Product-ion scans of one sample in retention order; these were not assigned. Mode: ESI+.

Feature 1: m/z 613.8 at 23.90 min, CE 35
331.8	24.1;
504.8	63.5;
567.0	46.1;
572.3	100.0;
596.1	73.3

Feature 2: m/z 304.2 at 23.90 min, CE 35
282.0	9.2;
287.0	100.0;
295.0	6.0

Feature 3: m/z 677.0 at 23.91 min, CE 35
597.8	100.0;
607.4	51.0;
639.8	37.6

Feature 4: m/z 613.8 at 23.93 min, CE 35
415.3	100.0;
446.9	10.2;
455.2	15.5;
567.0	36.5

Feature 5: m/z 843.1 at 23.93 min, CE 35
285.0	100.0

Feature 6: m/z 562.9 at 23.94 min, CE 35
313.2	100.0

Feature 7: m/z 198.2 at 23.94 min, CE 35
66.9	19.6;
68.4	24.1;
69.1	6.2;
71.0	12.5;
81.2	11.1;
82.9	95.4;
83.6	9.8;
84.9	27.5;
86.0	14.7;
88.0	14.7;
91.2	7.6;
93.0	42.5;
94.9	52.6;
97.0	95.2;
98.1	26.8;
100.0	23.9;
107.0	100.0;
108.9	5.6;
111.0	17.7;
114.1	73.5;
121.0	26.3;
124.1	26.5;
125.2	11.1;
125.9	9.2;
128.0	37.1;
135.2	18.3;
137.0	19.3;
139.1	22.4;
157.0	43.0;
167.9	11.7;
170.4	18.1;
171.4	31.3;
179.9	65.9;
181.3	14.6;
186.4	27.7

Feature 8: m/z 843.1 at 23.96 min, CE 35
517.3	100.0;
607.1	36.9;
653.6	65.3

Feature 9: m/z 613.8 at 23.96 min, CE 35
316.2	100.0;
400.2	90.0

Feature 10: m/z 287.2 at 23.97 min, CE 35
96.4	9.8;
122.4	6.7;
139.0	15.9;
153.3	5.0;
174.8	4.5;
184.9	11.0;
189.1	14.6;
198.7	5.8;
224.9	31.0;
229.3	8.5;
258.6	100.0

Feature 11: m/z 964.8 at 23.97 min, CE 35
805.3	18.9;
870.8	10.7;
960.9	100.0

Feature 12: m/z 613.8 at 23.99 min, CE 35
384.9	27.2;
464.6	100.0

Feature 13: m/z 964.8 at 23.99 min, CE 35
334.7	100.0;
510.8	92.9

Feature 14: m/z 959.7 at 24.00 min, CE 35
593.5	100.0

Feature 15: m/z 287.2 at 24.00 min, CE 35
169.6	25.7;
173.0	40.7;
224.8	100.0;
263.8	60.8;
269.3	99.0

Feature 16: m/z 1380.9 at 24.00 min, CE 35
1101.2	100.0

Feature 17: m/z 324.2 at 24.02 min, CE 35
268.3	100.0

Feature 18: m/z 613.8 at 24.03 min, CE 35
212.7	100.0;
287.9	22.5;
575.2	42.4

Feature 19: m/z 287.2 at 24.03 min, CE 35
199.3	30.4;
224.7	100.0;
242.3	13.5;
246.9	35.7;
264.8	13.4;
269.3	18.9;
270.2	19.8;
270.9	21.7

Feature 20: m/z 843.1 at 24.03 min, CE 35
384.1	51.4;
793.5	100.0

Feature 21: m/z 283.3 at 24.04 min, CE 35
95.2	3.8;
121.1	7.2;
125.2	7.5;
128.9	3.2;
133.2	11.0;
135.1	16.5;
137.1	6.6;
149.5	3.5;
151.0	8.0;
151.8	3.4;
155.1	5.3;
163.1	14.8;
176.9	6.8;
184.9	7.5;
199.2	5.2;
236.6	4.3;
239.1	5.2;
240.9	5.5;
247.2	51.9;
265.2	100.0;
266.9	8.4

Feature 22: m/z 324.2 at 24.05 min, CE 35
212.1	3.0;
268.2	100.0

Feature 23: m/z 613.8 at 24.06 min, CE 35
234.3	62.1;
327.1	36.5;
429.0	100.0;
465.1	76.4;
539.4	67.5

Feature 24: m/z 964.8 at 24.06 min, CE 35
481.7	40.2;
900.6	67.6;
928.0	33.6;
946.2	100.0;
956.4	37.0

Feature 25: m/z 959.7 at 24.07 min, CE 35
898.3	100.0

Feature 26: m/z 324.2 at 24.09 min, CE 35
268.1	100.0

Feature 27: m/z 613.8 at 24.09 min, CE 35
160.7	65.1;
347.1	100.0;
568.1	69.5;
575.5	66.7;
583.6	97.7;
584.9	52.9;
597.1	78.5

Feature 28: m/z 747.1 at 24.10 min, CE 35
231.2	48.3;
737.9	69.6;
739.3	100.0;
741.7	41.0;
747.2	45.9

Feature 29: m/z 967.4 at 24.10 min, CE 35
429.7	70.7;
856.8	23.0;
935.3	100.0;
940.9	95.8;
948.8	48.7;
949.4	67.6

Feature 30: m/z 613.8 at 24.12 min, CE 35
262.8	30.3;
284.3	54.6;
551.4	100.0;
586.2	64.6;
587.1	54.0;
595.9	11.2

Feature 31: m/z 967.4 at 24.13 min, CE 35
557.7	66.7;
791.2	100.0;
952.4	17.3

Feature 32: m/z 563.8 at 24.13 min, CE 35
519.9	83.1;
536.9	42.3;
544.9	72.5;
545.8	100.0

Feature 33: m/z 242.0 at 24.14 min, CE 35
164.2	6.9;
200.8	100.0;
214.1	3.4;
224.2	15.9

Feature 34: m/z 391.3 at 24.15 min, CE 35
149.0	51.9;
150.0	45.3;
166.5	5.1;
167.1	16.5;
168.1	12.9;
244.3	13.0;
257.1	14.6;
261.1	12.2;
279.1	45.5;
279.9	100.0;
333.1	13.6;
347.2	11.2;
368.4	11.8;
374.4	8.0;
375.1	9.4;
382.7	15.9;
391.5	14.0

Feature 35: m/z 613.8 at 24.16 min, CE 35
200.0	100.0;
485.9	94.3

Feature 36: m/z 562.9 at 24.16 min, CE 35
501.0	10.9;
545.8	100.0

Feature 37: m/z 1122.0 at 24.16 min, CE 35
523.1	14.2;
679.0	5.5;
758.1	4.9;
767.2	5.8;
778.0	3.3;
779.2	7.8;
790.2	8.1;
878.1	8.1;
889.9	16.7;
970.3	30.6;
990.0	100.0;
991.2	5.8;
1090.2	8.0;
1122.2	56.6

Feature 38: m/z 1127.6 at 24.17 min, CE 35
501.5	85.2;
783.1	66.8;
1109.9	100.0

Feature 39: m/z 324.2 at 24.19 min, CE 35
268.2	22.8;
269.3	100.0

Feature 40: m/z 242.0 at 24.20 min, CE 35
111.1	6.6;
120.9	6.3;
135.2	4.5;
171.9	5.3;
185.3	6.0;
200.8	100.0;
206.3	6.0;
224.4	16.4;
225.2	4.4

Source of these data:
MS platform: LTQ-FT (Thermo Fisher Scientific)
Sample: blank injection
Data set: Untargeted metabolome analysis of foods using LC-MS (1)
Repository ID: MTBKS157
